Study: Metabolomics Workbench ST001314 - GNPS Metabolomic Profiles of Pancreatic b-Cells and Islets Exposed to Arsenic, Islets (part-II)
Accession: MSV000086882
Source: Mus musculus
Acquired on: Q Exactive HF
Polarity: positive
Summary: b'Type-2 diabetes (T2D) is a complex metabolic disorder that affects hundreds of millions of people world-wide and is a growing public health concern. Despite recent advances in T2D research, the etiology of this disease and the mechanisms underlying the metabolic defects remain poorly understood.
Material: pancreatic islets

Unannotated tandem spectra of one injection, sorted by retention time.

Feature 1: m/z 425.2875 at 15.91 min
357.1462 = 19
393.2572 = 6
425.2868 = 999

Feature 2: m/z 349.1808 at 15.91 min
158.9949 = 91
173.0111 = 141
174.9899 = 128
189.0066 = 126
217.9593 = 87
289.2075 = 400
303.1444 = 187
307.2164 = 626
321.1556 = 225
349.1838 = 999

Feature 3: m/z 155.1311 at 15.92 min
60.0810 = 733
99.0032 = 121
106.9435 = 759
108.9591 = 777
113.0189 = 999
120.9593 = 126
122.9747 = 231
124.9538 = 123
127.0345 = 156
141.0136 = 548

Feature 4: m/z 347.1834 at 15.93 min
173.0117 = 201
174.9899 = 210
177.0062 = 172
189.0061 = 260
289.2084 = 590
303.1483 = 273
307.2166 = 999
321.1586 = 348
321.2328 = 134
335.1620 = 139

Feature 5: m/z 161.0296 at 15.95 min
96.9376 = 91
97.0037 = 63
113.0187 = 125
115.0145 = 999
127.0345 = 409
129.0301 = 972
133.0248 = 100
146.9740 = 54
147.0144 = 49
147.0406 = 67

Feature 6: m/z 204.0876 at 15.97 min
57.0700 = 346
87.0346 = 145
116.0533 = 700
148.0791 = 999
164.0394 = 212
172.1151 = 462

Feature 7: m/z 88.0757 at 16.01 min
54.0421 = 42
55.0545 = 228
56.0577 = 999
60.0528 = 30
70.0651 = 35
70.0734 = 31
72.9982 = 54
